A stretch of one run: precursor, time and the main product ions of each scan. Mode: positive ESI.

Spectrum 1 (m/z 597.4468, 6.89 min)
#;Peak m/z;RelativeIntensity
1;89.060;0.118
2;133.084;0.275
3;134.090;0.034
4;175.102;0.031
5;177.114;0.265
6;221.137;0.059
7;265.163;0.031
8;371.222;0.040
9;415.251;1.000
10;416.258;0.203
11;569.317;0.032

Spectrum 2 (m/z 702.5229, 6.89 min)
#;Peak m/z;RelativeIntensity
1;101.063;1.000
2;133.087;0.581
3;175.102;0.607
4;206.153;0.575
5;233.032;0.569
6;260.140;0.707
7;291.235;0.944
8;403.212;0.638
9;525.906;0.607
10;547.367;0.700
11;585.430;0.594
12;672.316;0.613
13;700.360;0.813
14;700.447;0.625

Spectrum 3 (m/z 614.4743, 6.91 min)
#;Peak m/z;RelativeIntensity
1;89.059;0.033
2;133.086;0.292
3;145.123;0.031
4;177.111;0.096
5;221.119;0.029
6;221.136;0.038
7;252.143;0.030
8;371.227;0.044
9;415.251;0.409
10;416.260;0.072
11;597.459;0.035
12;611.422;0.036
13;611.962;0.031
14;614.483;1.000

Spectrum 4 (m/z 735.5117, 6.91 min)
#;Peak m/z;RelativeIntensity
1;123.119;0.007
2;193.046;0.014
3;248.210;0.008
4;345.197;0.010
5;519.324;0.008
6;533.847;0.009
7;638.027;0.008
8;715.838;0.008
9;720.842;0.009
10;731.473;0.007
11;731.549;0.015
12;732.569;0.028
13;733.567;0.015
14;735.520;1.000

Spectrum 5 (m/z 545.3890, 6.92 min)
#;Peak m/z;RelativeIntensity
1;87.045;0.615
2;133.083;1.000
3;143.116;0.506
4;233.169;0.862
5;259.220;0.506
6;363.180;0.466
7;369.280;0.454
8;437.243;0.466
9;457.205;0.626
10;487.359;0.724
11;488.326;0.517
12;501.367;0.534
13;520.825;0.477
14;543.351;0.540

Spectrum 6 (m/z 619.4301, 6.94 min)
#;Peak m/z;RelativeIntensity
1;85.067;0.450
2;115.075;0.416
3;142.119;0.394
4;171.172;0.394
5;177.093;0.511
6;187.132;0.481
7;228.124;0.424
8;247.922;0.589
9;258.211;0.429
10;329.963;0.394
11;350.938;0.394
12;415.969;0.498
13;617.425;1.000
14;617.501;0.407

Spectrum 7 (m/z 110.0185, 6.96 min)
#;Peak m/z;RelativeIntensity
1;87.002;0.529
2;90.946;0.443
3;92.901;0.386
4;98.012;0.671
5;99.011;0.121
6;110.019;1.000

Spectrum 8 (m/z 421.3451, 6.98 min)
#;Peak m/z;RelativeIntensity
1;133.086;0.601
2;147.120;0.188
3;175.135;0.115
4;195.123;0.139
5;213.232;0.166
6;214.229;0.103
7;230.952;0.099
8;239.147;1.000
9;239.191;0.123
10;271.270;0.112
11;371.195;0.099
12;377.316;0.099
13;387.201;0.099
14;403.323;0.099

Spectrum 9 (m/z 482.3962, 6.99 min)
#;Peak m/z;RelativeIntensity
1;117.092;0.229
2;205.010;0.432
3;283.170;0.356
4;311.137;0.246
5;398.178;0.765
6;401.240;0.853
7;402.242;0.263
8;416.188;1.000
9;437.240;0.233
10;439.203;0.507
11;442.270;0.313
12;465.373;0.404
13;479.301;0.266
14;480.429;0.289

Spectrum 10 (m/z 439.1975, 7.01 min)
#;Peak m/z;RelativeIntensity
1;191.123;0.087
2;206.161;0.074
3;219.171;0.170
4;239.140;0.064
5;279.079;0.153
6;307.115;0.082
7;398.177;0.462
8;409.341;0.075
9;414.190;0.105
10;416.183;1.000
11;417.192;0.175
12;418.189;0.118
13;437.338;0.187
14;439.203;0.224

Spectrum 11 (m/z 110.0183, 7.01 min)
#;Peak m/z;RelativeIntensity
1;87.001;0.122
2;88.509;0.128
3;89.507;0.231
4;90.506;0.148
5;97.515;0.141
6;98.512;1.000
7;99.512;0.352
8;110.019;0.298

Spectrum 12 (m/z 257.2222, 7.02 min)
#;Peak m/z;RelativeIntensity
1;109.104;0.043
2;119.097;0.040
3;123.116;0.047
4;133.098;0.046
5;135.121;0.039
6;140.989;0.041
7;147.117;0.184
8;160.955;0.042
9;161.133;0.182
10;163.149;0.042
11;175.087;0.044
12;175.150;0.126
13;187.147;0.073
14;257.226;1.000

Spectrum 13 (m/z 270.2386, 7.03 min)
#;Peak m/z;RelativeIntensity
1;83.075;0.123
2;95.087;0.131
3;103.074;0.092
4;109.100;0.215
5;167.128;0.069
6;191.180;0.094
7;193.190;0.090
8;211.206;0.406
9;211.938;0.071
10;212.214;0.123
11;229.216;1.000
12;252.898;0.090
13;258.046;0.066
14;270.240;0.326

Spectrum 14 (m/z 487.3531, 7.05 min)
#;Peak m/z;RelativeIntensity
1;111.118;0.528
2;166.089;0.503
3;171.101;0.509
4;206.138;0.516
5;221.137;0.541
6;227.146;0.528
7;276.151;0.610
8;326.931;0.491
9;391.333;1.000
10;425.181;0.591
11;430.819;0.566
12;436.189;0.541
13;448.177;0.666
14;484.954;0.868

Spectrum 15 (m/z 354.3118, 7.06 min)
#;Peak m/z;RelativeIntensity
1;117.070;0.297
2;127.099;0.327
3;131.088;0.563
4;147.081;0.287
5;233.228;0.249
6;248.861;0.276
7;268.257;0.270
8;313.287;0.652
9;331.311;1.000
10;332.311;0.450
11;337.074;0.273
12;337.314;0.423
13;350.160;0.348
14;352.356;0.310

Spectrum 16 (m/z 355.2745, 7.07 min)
#;Peak m/z;RelativeIntensity
1;80.950;0.251
2;89.045;0.313
3;111.062;0.218
4;111.119;0.191
5;126.136;0.221
6;152.049;0.278
7;163.114;0.221
8;208.818;0.308
9;228.121;0.370
10;312.981;0.202
11;313.291;0.804
12;318.010;0.223
13;331.303;1.000
14;332.305;0.395

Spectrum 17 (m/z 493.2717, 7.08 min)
#;Peak m/z;RelativeIntensity
1;87.080;0.042
2;97.087;0.045
3;131.127;0.038
4;161.118;0.064
5;175.149;0.053
6;240.146;0.051
7;260.243;0.037
8;413.323;1.000
9;414.330;0.132
10;415.313;0.047
11;459.970;0.055
12;465.782;0.038
13;491.294;0.091
14;491.327;0.054

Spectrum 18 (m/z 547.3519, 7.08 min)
#;Peak m/z;RelativeIntensity
1;87.044;0.078
2;87.070;0.079
3;177.107;0.057
4;184.076;0.087
5;221.137;0.055
6;298.345;0.284
7;369.763;0.063
8;425.333;0.061
9;511.350;0.059
10;536.375;0.068
11;544.376;0.190
12;544.880;0.094
13;545.389;0.308
14;547.360;1.000

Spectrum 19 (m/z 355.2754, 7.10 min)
#;Peak m/z;RelativeIntensity
1;77.004;0.231
2;107.090;0.221
3;111.063;0.206
4;115.963;0.209
5;116.055;0.192
6;118.032;0.167
7;145.103;0.182
8;173.121;0.194
9;228.121;0.258
10;295.278;0.194
11;313.291;0.229
12;331.299;1.000
13;332.300;0.290
14;353.256;0.182

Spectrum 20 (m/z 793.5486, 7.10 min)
#;Peak m/z;RelativeIntensity
1;101.082;0.729
2;147.103;1.000
3;191.125;0.587
4;199.154;0.587
5;208.042;0.574
6;335.213;0.696
7;340.796;0.523
8;416.747;0.664
9;457.343;0.684
10;492.193;0.555
11;547.272;0.645
12;628.848;0.523
13;790.616;0.845
14;791.535;0.594

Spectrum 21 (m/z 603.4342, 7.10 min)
#;Peak m/z;RelativeIntensity
1;133.064;0.621
2;200.143;0.750
3;229.123;0.629
4;229.171;0.704
5;229.223;0.887
6;235.140;0.727
7;248.030;0.727
8;295.185;0.682
9;296.187;0.621
10;298.033;0.712
11;352.227;0.856
12;407.173;0.864
13;439.296;1.000
14;546.079;0.697

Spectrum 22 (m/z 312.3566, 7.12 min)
#;Peak m/z;RelativeIntensity
1;97.970;0.777
2;103.077;0.830
3;141.156;0.192
4;141.959;1.000
5;198.095;0.553
6;223.119;0.606
7;271.963;0.543
8;276.251;0.447
9;293.099;0.851
10;296.200;0.798
11;308.894;0.777

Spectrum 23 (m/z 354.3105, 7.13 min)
#;Peak m/z;RelativeIntensity
1;99.062;0.461
2;101.045;0.497
3;119.051;0.521
4;125.097;0.826
5;127.095;0.671
6;213.012;0.419
7;265.086;0.527
8;293.246;0.419
9;295.280;1.000
10;313.285;0.856
11;318.013;0.479
12;331.304;0.916
13;336.323;0.491
14;338.338;0.700

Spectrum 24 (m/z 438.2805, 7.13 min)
#;Peak m/z;RelativeIntensity
1;136.121;0.164
2;137.146;0.155
3;163.138;0.175
4;166.087;0.159
5;187.148;0.163
6;190.159;0.181
7;191.177;0.280
8;203.174;0.167
9;238.027;0.155
10;249.183;0.241
11;261.180;0.155
12;329.202;0.163
13;393.347;0.166
14;438.284;1.000

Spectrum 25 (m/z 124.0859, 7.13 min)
#;Peak m/z;RelativeIntensity
1;95.953;0.061
2;124.087;1.000

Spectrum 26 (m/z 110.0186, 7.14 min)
#;Peak m/z;RelativeIntensity
1;78.006;0.062
2;87.005;0.358
3;90.010;0.077
4;99.015;0.124
5;107.017;0.067
6;110.019;1.000

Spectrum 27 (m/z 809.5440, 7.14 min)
#;Peak m/z;RelativeIntensity
1;89.060;0.009
2;177.112;0.020
3;311.240;0.009
4;317.278;0.010
5;480.351;0.010
6;613.337;0.015
7;769.477;0.011
8;790.591;0.009
9;805.609;0.021
10;806.554;0.013
11;806.606;0.020
12;807.540;0.026
13;807.631;0.024
14;809.555;1.000

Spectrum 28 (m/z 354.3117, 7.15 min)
#;Peak m/z;RelativeIntensity
1;99.062;0.469
2;103.949;0.525
3;115.059;0.488
4;127.093;0.469
5;147.081;0.544
6;199.025;0.519
7;205.161;0.488
8;228.119;0.821
9;258.237;0.525
10;278.752;0.438
11;295.285;0.809
12;313.304;0.729
13;331.297;1.000
14;332.315;0.476

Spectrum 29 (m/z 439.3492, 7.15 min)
#;Peak m/z;RelativeIntensity
1;93.066;0.392
2;109.104;0.387
3;119.091;0.426
4;129.058;0.477
5;158.964;0.438
6;189.168;0.417
7;191.177;1.000
8;205.199;0.383
9;233.155;0.426
10;255.206;0.438
11;330.184;0.421
12;393.742;0.392
13;398.169;0.392
14;437.336;0.400

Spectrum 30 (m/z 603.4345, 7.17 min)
#;Peak m/z;RelativeIntensity
1;87.048;0.024
2;133.085;0.024
3;196.065;0.022
4;283.215;0.022
5;321.227;0.024
6;327.192;0.028
7;407.197;0.023
8;410.149;0.024
9;483.372;0.032
10;523.416;0.031
11;545.417;0.024
12;563.387;0.029
13;599.924;0.039
14;603.441;1.000

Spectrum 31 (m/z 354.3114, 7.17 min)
#;Peak m/z;RelativeIntensity
1;122.107;0.109
2;131.091;0.153
3;147.086;0.127
4;172.038;0.140
5;205.023;0.111
6;228.121;0.202
7;293.279;0.120
8;295.281;0.196
9;312.129;0.120
10;313.289;0.303
11;314.295;0.117
12;331.301;1.000
13;332.306;0.168
14;352.362;0.122

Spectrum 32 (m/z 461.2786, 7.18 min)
#;Peak m/z;RelativeIntensity
1;85.100;0.452
2;89.060;1.000
3;117.089;0.709
4;133.084;0.537
5;175.103;0.492
6;207.045;0.553
7;219.169;0.432
8;221.014;0.648
9;222.140;0.507
10;235.176;0.442
11;251.051;0.432
12;281.060;0.512
13;429.282;0.412
14;441.078;0.427

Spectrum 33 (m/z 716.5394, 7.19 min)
#;Peak m/z;RelativeIntensity
1;89.063;0.096
2;131.072;0.068
3;133.086;0.320
4;133.968;0.054
5;134.087;0.054
6;173.148;0.077
7;177.113;0.146
8;221.142;0.080
9;503.307;0.231
10;504.302;0.061
11;577.340;0.070
12;700.529;0.059
13;714.394;0.054
14;716.549;1.000

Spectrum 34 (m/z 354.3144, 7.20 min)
#;Peak m/z;RelativeIntensity
1;86.085;0.087
2;89.041;0.083
3;125.079;0.093
4;129.072;0.101
5;154.104;0.119
6;203.179;0.151
7;228.118;0.332
8;253.069;0.117
9;259.233;0.086
10;295.278;0.092
11;313.293;0.094
12;331.298;0.387
13;352.372;0.139
14;354.316;1.000

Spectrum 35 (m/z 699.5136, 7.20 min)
#;Peak m/z;RelativeIntensity
1;101.062;0.172
2;111.112;0.137
3;133.087;0.500
4;144.077;0.131
5;228.125;0.130
6;233.073;0.133
7;354.993;0.157
8;413.202;0.149
9;428.729;0.175
10;503.309;1.000
11;504.302;0.318
12;554.374;0.135
13;642.330;0.135
14;696.437;0.187

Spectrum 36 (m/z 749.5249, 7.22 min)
#;Peak m/z;RelativeIntensity
1;134.088;0.704
2;177.106;0.641
3;207.019;0.725
4;216.201;0.620
5;315.147;0.535
6;334.274;0.578
7;377.227;0.542
8;419.226;0.718
9;463.319;1.000
10;569.833;0.542
11;637.826;0.634
12;664.949;0.620
13;707.325;0.761
14;746.568;0.747

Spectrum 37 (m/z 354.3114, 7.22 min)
#;Peak m/z;RelativeIntensity
1;97.047;0.195
2;107.049;0.182
3;153.166;0.205
4;221.028;0.328
5;228.137;0.209
6;249.041;0.171
7;262.189;0.192
8;295.276;0.192
9;305.109;0.207
10;313.289;0.357
11;313.318;0.175
12;314.312;0.188
13;331.300;1.000
14;332.291;0.258

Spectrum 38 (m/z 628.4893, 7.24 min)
#;Peak m/z;RelativeIntensity
1;89.058;0.225
2;133.086;0.892
3;177.110;0.522
4;242.053;0.106
5;319.225;0.110
6;371.219;0.174
7;389.052;0.108
8;397.281;0.100
9;415.254;1.000
10;416.258;0.223
11;417.299;0.108
12;545.404;0.895
13;546.411;0.400
14;611.486;0.142

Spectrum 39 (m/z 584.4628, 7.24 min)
#;Peak m/z;RelativeIntensity
1;89.058;0.068
2;103.075;0.057
3;131.070;0.073
4;133.085;0.514
5;133.149;0.067
6;134.093;0.099
7;177.110;0.195
8;185.191;0.070
9;195.121;0.073
10;371.227;1.000
11;371.268;0.114
12;372.231;0.140
13;502.378;0.065
14;567.443;0.142

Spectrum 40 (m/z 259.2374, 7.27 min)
#;Peak m/z;RelativeIntensity
1;95.084;0.136
2;109.101;0.062
3;121.101;0.081
4;123.114;0.163
5;133.108;0.060
6;135.117;0.196
7;147.120;0.097
8;149.132;0.070
9;175.152;0.095
10;177.161;0.116
11;189.164;0.073
12;203.177;0.136
13;204.182;0.091
14;259.240;1.000

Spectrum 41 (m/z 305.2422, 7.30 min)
#;Peak m/z;RelativeIntensity
1;95.085;0.101
2;125.132;0.125
3;135.115;0.071
4;149.130;0.068
5;161.134;0.062
6;175.148;0.063
7;177.165;0.072
8;181.122;0.059
9;189.162;0.061
10;209.152;0.055
11;259.242;1.000
12;260.245;0.161
13;269.226;0.078
14;287.236;0.139

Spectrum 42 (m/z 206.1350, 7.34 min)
#;Peak m/z;RelativeIntensity
1;77.074;0.030
2;95.047;0.045
3;103.074;0.054
4;104.955;0.016
5;149.128;0.031
6;152.111;0.053
7;170.117;0.063
8;188.129;0.298
9;189.127;0.027
10;206.138;1.000

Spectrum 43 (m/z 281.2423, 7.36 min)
#;Peak m/z;RelativeIntensity
1;97.063;0.199
2;97.101;0.511
3;109.103;0.256
4;111.115;0.307
5;133.101;0.201
6;151.108;0.242
7;172.146;0.224
8;175.144;0.277
9;185.151;0.264
10;193.163;0.255
11;245.224;1.000
12;246.232;0.250
13;263.235;0.339
14;264.242;0.333

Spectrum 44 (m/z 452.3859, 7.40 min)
#;Peak m/z;RelativeIntensity
1;89.060;0.133
2;133.086;0.087
3;134.093;0.034
4;148.108;0.037
5;177.111;0.063
6;239.147;0.111
7;285.275;0.050
8;295.250;0.030
9;395.271;0.032
10;429.941;0.033
11;435.368;1.000
12;436.370;0.274
13;437.371;0.104

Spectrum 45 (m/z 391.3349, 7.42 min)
#;Peak m/z;RelativeIntensity
1;89.060;1.000
2;103.076;0.228
3;107.084;0.273
4;125.122;0.231
5;133.086;0.957
6;141.161;0.225
7;147.104;0.299
8;187.083;0.191
9;195.124;0.806
10;196.133;0.256
11;218.883;0.162
12;321.139;0.188
13;347.320;0.171
14;359.166;0.159

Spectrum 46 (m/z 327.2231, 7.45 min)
#;Peak m/z;RelativeIntensity
1;95.085;0.063
2;201.806;0.032
3;219.135;0.058
4;237.219;0.039
5;245.226;0.050
6;267.905;0.052
7;302.893;0.046
8;325.269;1.000

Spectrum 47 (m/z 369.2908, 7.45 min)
#;Peak m/z;RelativeIntensity
1;173.135;0.038
2;177.165;0.061
3;327.070;0.058
4;327.230;1.000
5;327.324;0.056
6;328.227;0.226
7;345.240;0.120
8;346.244;0.036
9;349.264;0.047
10;367.252;0.067

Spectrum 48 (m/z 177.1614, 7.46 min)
#;Peak m/z;RelativeIntensity
1;93.071;1.000
2;109.122;0.836

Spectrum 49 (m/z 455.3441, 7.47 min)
#;Peak m/z;RelativeIntensity
1;163.152;0.399
2;177.164;0.246
3;191.163;0.260
4;201.166;0.266
5;203.181;0.885
6;205.159;0.703
7;247.169;0.560
8;329.245;0.318
9;391.326;0.248
10;409.348;0.918
11;410.349;0.437
12;437.342;0.690
13;438.342;0.260
14;455.349;1.000

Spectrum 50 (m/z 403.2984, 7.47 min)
#;Peak m/z;RelativeIntensity
1;87.046;0.154
2;119.951;0.117
3;153.173;0.123
4;171.137;1.000
5;172.140;0.234
6;226.196;0.091
7;295.302;0.109
8;320.085;0.125
9;325.070;0.107
10;370.318;0.085
11;387.186;0.122
12;401.255;0.125
13;401.310;0.139
14;401.366;0.123

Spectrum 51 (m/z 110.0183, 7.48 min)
#;Peak m/z;RelativeIntensity
1;78.000;0.815
2;82.999;0.796
3;87.001;0.677
4;110.021;1.000

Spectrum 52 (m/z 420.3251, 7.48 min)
#;Peak m/z;RelativeIntensity
1;131.932;0.165
2;151.125;0.224
3;171.135;1.000
4;193.047;0.239
5;225.167;0.202
6;228.125;0.290
7;285.278;0.219
8;289.159;0.267
9;309.202;0.196
10;350.191;0.185
11;357.203;0.332
12;367.232;0.250
13;381.228;0.332
14;418.301;0.315

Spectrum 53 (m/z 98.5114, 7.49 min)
#;Peak m/z;RelativeIntensity
1;82.997;1.000
2;86.006;0.722
3;96.008;0.356

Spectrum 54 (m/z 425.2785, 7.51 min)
#;Peak m/z;RelativeIntensity
1;81.068;0.840
2;89.061;1.000
3;170.117;0.549
4;175.148;0.535
5;185.043;0.486
6;212.035;0.792
7;218.098;0.382
8;233.194;0.562
9;271.200;0.570
10;297.246;0.667
11;298.062;0.451
12;319.241;0.486
13;405.306;0.507
14;417.779;0.465

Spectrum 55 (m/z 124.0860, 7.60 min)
#;Peak m/z;RelativeIntensity
1;123.093;0.061
2;124.087;1.000
3;124.133;0.103

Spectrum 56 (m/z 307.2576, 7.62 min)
#;Peak m/z;RelativeIntensity
1;111.080;0.174
2;137.132;0.169
3;168.866;0.203
4;175.159;0.312
5;183.143;0.261
6;189.163;0.210
7;259.238;0.210
8;272.881;0.316
9;281.835;0.041
10;289.208;0.150
11;305.242;0.036
12;307.259;1.000

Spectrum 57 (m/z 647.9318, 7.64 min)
#;Peak m/z;RelativeIntensity
1;89.061;0.175
2;117.088;0.146
3;133.090;0.138
4;254.145;0.179
5;311.165;0.159
6;333.217;0.139
7;360.239;0.159
8;377.216;0.155
9;415.265;0.153
10;567.398;0.162
11;608.428;0.150
12;639.925;0.138
13;645.453;0.322
14;647.938;1.000

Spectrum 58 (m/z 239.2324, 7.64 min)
#;Peak m/z;RelativeIntensity
1;81.069;0.438
2;83.090;0.448
3;95.084;1.000
4;109.101;0.919
5;123.112;0.045
6;135.117;0.237
7;165.166;0.186
8;221.226;0.165
9;239.233;0.282

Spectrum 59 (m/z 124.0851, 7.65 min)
#;Peak m/z;RelativeIntensity
1;90.942;0.024
2;107.956;0.073
3;109.943;0.105
4;115.966;0.067
5;124.088;1.000

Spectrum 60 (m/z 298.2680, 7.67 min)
#;Peak m/z;RelativeIntensity
1;103.082;0.078
2;125.133;0.071
3;159.133;0.118
4;165.164;0.076
5;239.235;0.854
6;257.245;1.000
7;258.254;0.228
8;258.293;0.061
9;259.252;0.085
10;275.251;0.068
11;280.258;0.067
12;295.191;0.083
13;296.297;0.121
14;298.272;0.171

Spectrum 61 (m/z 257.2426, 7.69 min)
#;Peak m/z;RelativeIntensity
1;89.063;1.000
2;97.063;0.848
3;97.096;0.228
4;177.163;0.924
5;198.865;0.835
6;203.993;0.215

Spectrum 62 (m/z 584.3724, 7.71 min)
#;Peak m/z;RelativeIntensity
1;85.102;0.047
2;221.140;0.122
3;313.310;0.055
4;333.193;0.096
5;357.338;0.053
6;363.036;0.047
7;393.155;0.047
8;439.244;0.053
9;523.270;0.064
10;581.399;0.047
11;581.903;0.080
12;582.406;0.114
13;582.456;0.047
14;584.380;1.000

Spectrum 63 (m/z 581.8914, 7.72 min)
#;Peak m/z;RelativeIntensity
1;125.103;0.310
2;133.083;0.630
3;221.141;0.303
4;229.221;0.310
5;273.247;0.433
6;327.392;0.283
7;410.281;0.310
8;444.894;0.330
9;502.444;0.280
10;517.358;0.340
11;558.307;0.437
12;578.664;1.000
13;579.393;0.497
14;579.659;0.876

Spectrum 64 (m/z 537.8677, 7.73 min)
#;Peak m/z;RelativeIntensity
1;89.062;0.215
2;133.086;0.490
3;166.090;0.190
4;177.112;0.204
5;221.138;0.150
6;232.127;0.193
7;276.152;0.244
8;298.168;0.159
9;417.241;0.215
10;417.733;0.153
11;529.362;1.000
12;529.865;0.353
13;530.363;0.148
14;537.871;0.639

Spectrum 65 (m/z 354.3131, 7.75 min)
#;Peak m/z;RelativeIntensity
1;97.049;0.110
2;99.064;0.057
3;101.052;0.053
4;114.082;0.059
5;121.069;0.070
6;190.120;0.052
7;213.048;0.061
8;245.203;0.057
9;295.278;0.128
10;313.299;0.139
11;331.304;0.539
12;332.300;0.064
13;333.295;0.079
14;354.316;1.000

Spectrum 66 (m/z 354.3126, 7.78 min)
#;Peak m/z;RelativeIntensity
1;89.041;0.113
2;99.061;0.276
3;113.078;0.124
4;130.079;0.195
5;212.164;0.122
6;228.121;0.135
7;253.288;0.132
8;264.052;0.144
9;313.287;0.644
10;314.314;0.127
11;315.287;0.107
12;331.303;1.000
13;332.306;0.335
14;337.301;0.183

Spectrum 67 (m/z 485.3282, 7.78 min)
#;Peak m/z;RelativeIntensity
1;89.062;1.000
2;115.073;0.324
3;117.092;0.344
4;179.127;0.324
5;206.161;0.332
6;215.202;0.360
7;228.169;0.656
8;252.050;0.304
9;269.287;0.336
10;279.703;0.408
11;290.174;0.328
12;333.189;0.464
13;377.208;0.436
14;485.334;0.608

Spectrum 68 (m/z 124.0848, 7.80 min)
#;Peak m/z;RelativeIntensity
1;112.950;0.069
2;124.087;1.000

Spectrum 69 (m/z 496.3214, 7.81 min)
#;Peak m/z;RelativeIntensity
1;97.099;0.116
2;98.119;0.124
3;99.080;0.106
4;105.093;0.144
5;115.075;0.121
6;117.092;0.099
7;133.085;0.150
8;205.138;0.127
9;270.312;0.185
10;294.124;0.105
11;308.764;0.104
12;478.413;0.115
13;488.324;0.144
14;494.568;1.000

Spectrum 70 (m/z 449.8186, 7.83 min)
#;Peak m/z;RelativeIntensity
1;89.058;0.856
2;103.078;0.784
3;146.010;0.622
4;170.989;0.631
5;193.139;0.739
6;233.126;0.541
7;299.034;0.712
8;329.171;1.000
9;333.182;0.613
10;353.249;0.522
11;437.235;0.559
12;441.316;0.729
13;441.811;0.802
14;449.816;0.865

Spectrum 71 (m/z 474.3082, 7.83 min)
#;Peak m/z;RelativeIntensity
1;89.062;0.438
2;103.076;0.865
3;163.050;0.300
4;172.184;0.258
5;173.127;0.296
6;191.129;0.646
7;202.026;0.369
8;228.119;0.281
9;365.158;0.304
10;411.224;0.458
11;421.904;0.315
12;431.856;0.300
13;471.397;0.262
14;474.312;1.000

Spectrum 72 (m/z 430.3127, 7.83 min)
#;Peak m/z;RelativeIntensity
1;133.090;0.487
2;155.173;0.726
3;177.159;0.914
4;220.260;0.692
5;228.114;0.478
6;246.119;1.000
7;263.086;0.589
8;271.238;0.581
9;289.141;0.615
10;313.169;0.820
11;393.229;0.641
12;410.267;0.487
13;419.799;0.572
14;427.784;0.786

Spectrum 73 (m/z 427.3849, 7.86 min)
#;Peak m/z;RelativeIntensity
1;109.100;0.730
2;121.105;0.360
3;135.115;0.400
4;179.142;0.332
5;189.162;0.405
6;191.181;0.455
7;205.200;0.332
8;208.179;0.283
9;219.206;0.357
10;228.122;0.275
11;409.382;1.000
12;411.400;0.370
13;424.485;0.630
14;425.493;0.638

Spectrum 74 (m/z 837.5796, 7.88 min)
#;Peak m/z;RelativeIntensity
1;177.017;0.158
2;190.117;0.098
3;227.196;0.186
4;233.186;0.137
5;234.186;0.084
6;241.184;0.108
7;517.376;0.100
8;593.388;0.108
9;670.933;0.102
10;699.771;0.093
11;782.801;0.082
12;806.294;0.086
13;835.586;0.129
14;837.586;1.000

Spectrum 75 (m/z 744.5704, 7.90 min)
#;Peak m/z;RelativeIntensity
1;97.101;0.980
2;133.087;0.891
3;176.138;0.851
4;221.135;0.812
5;291.216;0.851
6;331.235;0.802
7;341.169;0.782
8;431.713;0.782
9;562.372;0.960
10;632.711;0.772
11;680.949;0.802
12;687.480;0.931
13;728.572;0.792
14;742.482;1.000

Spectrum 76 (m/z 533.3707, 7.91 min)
#;Peak m/z;RelativeIntensity
1;117.089;0.087
2;129.097;0.049
3;171.114;0.049
4;171.175;0.066
5;185.189;0.049
6;191.142;0.059
7;213.111;0.041
8;277.234;0.045
9;323.221;0.047
10;328.156;0.041
11;337.741;0.053
12;530.419;0.110
13;531.361;0.050
14;533.378;1.000

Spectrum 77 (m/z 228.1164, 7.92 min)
#;Peak m/z;RelativeIntensity
1;137.961;0.423
2;147.957;0.577
3;200.973;1.000

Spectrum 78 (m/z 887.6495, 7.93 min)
#;Peak m/z;RelativeIntensity
1;101.096;0.088
2;115.114;0.341
3;117.094;0.085
4;173.154;1.000
5;174.162;0.126
6;231.194;0.584
7;231.221;0.110
8;289.236;0.176
9;291.217;0.190
10;292.225;0.081
11;348.282;0.083
12;397.247;0.082
13;405.322;0.121
14;885.610;0.107

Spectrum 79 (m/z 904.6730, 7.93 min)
#;Peak m/z;RelativeIntensity
1;173.158;0.218
2;228.119;0.150
3;232.197;0.138
4;273.222;0.167
5;367.040;0.179
6;405.318;0.181
7;513.350;0.148
8;607.305;0.173
9;702.821;0.189
10;816.440;0.165
11;842.801;0.183
12;886.680;0.148
13;902.595;0.150
14;904.684;1.000

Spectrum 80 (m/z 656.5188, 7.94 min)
#;Peak m/z;RelativeIntensity
1;89.059;0.752
2;125.133;0.752
3;133.085;1.000
4;178.114;0.584
5;213.214;0.679
6;216.140;0.694
7;276.252;0.577
8;281.827;0.577
9;300.030;0.606
10;349.208;0.672
11;390.305;0.708
12;580.021;0.642
13;600.433;0.745
14;639.495;1.000

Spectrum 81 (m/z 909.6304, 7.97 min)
#;Peak m/z;RelativeIntensity
1;101.098;0.395
2;133.080;0.249
3;275.221;0.226
4;427.301;0.264
5;450.735;0.307
6;500.062;0.276
7;560.886;0.376
8;564.374;0.249
9;733.543;0.253
10;772.440;0.253
11;787.514;0.291
12;796.545;0.237
13;859.937;0.230
14;907.623;1.000

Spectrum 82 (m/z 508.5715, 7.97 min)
#;Peak m/z;RelativeIntensity
1;131.113;0.266
2;137.129;0.207
3;149.121;0.296
4;161.115;0.293
5;190.099;0.195
6;235.141;0.231
7;256.299;0.204
8;261.222;1.000
9;313.311;0.192
10;319.264;0.370
11;322.152;0.305
12;377.315;0.462
13;379.251;0.302
14;450.155;0.195

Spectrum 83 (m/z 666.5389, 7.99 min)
#;Peak m/z;RelativeIntensity
1;117.091;0.148
2;145.124;1.000
3;205.015;0.103
4;217.180;0.140
5;289.233;0.359
6;374.257;0.104
7;433.356;0.179
8;649.539;0.257
9;650.527;0.243
10;651.520;0.130
11;663.434;0.109
12;663.496;0.110
13;663.933;0.105
14;664.456;0.126

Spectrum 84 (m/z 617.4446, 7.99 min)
#;Peak m/z;RelativeIntensity
1;87.080;0.756
2;101.061;0.789
3;133.083;0.812
4;173.151;0.650
5;177.094;0.650
6;243.134;0.837
7;253.151;1.000
8;297.229;0.853
9;338.227;0.748
10;350.036;0.650
11;431.121;0.642
12;575.997;0.911
13;602.917;0.650
14;608.930;0.634

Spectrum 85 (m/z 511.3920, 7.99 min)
#;Peak m/z;RelativeIntensity
1;107.111;0.075
2;117.093;0.118
3;127.148;0.064
4;185.191;0.074
5;194.119;0.064
6;254.288;0.067
7;261.217;0.128
8;319.277;0.128
9;448.262;0.066
10;456.255;0.070
11;471.163;0.085
12;508.422;0.067
13;508.580;1.000
14;509.585;0.403

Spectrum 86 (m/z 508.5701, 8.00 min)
#;Peak m/z;RelativeIntensity
1;128.151;0.556
2;133.085;0.889
3;176.930;0.586
4;213.218;0.519
5;221.137;0.568
6;225.278;0.574
7;264.192;0.543
8;283.179;1.000
9;284.333;0.710
10;298.350;0.741
11;301.249;0.562
12;313.311;0.549
13;410.231;0.537
14;488.389;0.722

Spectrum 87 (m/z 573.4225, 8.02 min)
#;Peak m/z;RelativeIntensity
1;87.048;0.730
2;120.962;0.678
3;204.071;0.652
4;237.078;0.696
5;300.060;0.687
6;333.185;0.670
7;337.114;0.748
8;365.252;0.739
9;435.228;0.904
10;452.279;0.791
11;530.610;0.965
12;535.310;0.739
13;545.369;1.000
14;558.867;0.748

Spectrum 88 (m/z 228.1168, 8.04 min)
#;Peak m/z;RelativeIntensity
1;90.975;1.000
2;129.056;0.805
3;186.956;0.830

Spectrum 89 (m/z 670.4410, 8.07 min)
#;Peak m/z;RelativeIntensity
1;117.091;0.373
2;158.117;0.425
3;161.119;0.365
4;175.131;1.000
5;215.144;0.352
6;291.214;0.472
7;302.706;0.562
8;383.259;0.395
9;407.302;0.365
10;447.287;0.446
11;448.292;0.365
12;622.824;0.395
13;663.489;0.434
14;668.497;0.575

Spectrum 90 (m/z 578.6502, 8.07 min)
#;Peak m/z;RelativeIntensity
1;161.113;0.038
2;186.193;0.045
3;261.216;0.030
4;287.146;0.038
5;299.300;0.031
6;326.383;0.060
7;399.276;0.034
8;475.951;0.031
9;522.333;0.033
10;536.361;0.035
11;575.405;0.071
12;575.894;0.072
13;576.394;0.118
14;578.658;1.000

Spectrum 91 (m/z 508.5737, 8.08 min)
#;Peak m/z;RelativeIntensity
1;133.090;0.046
2;177.111;0.041
3;205.142;0.056
4;243.175;0.058
5;256.312;0.049
6;256.820;0.043
7;259.153;0.045
8;261.224;0.075
9;282.315;0.043
10;284.323;0.044
11;298.352;0.041
12;453.275;0.048
13;506.388;0.047
14;508.580;1.000

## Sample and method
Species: Homo sapiens
MS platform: maXis
Preparation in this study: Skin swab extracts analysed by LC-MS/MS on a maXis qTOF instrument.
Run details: material: skin swab extract
Dataset: skin swabs
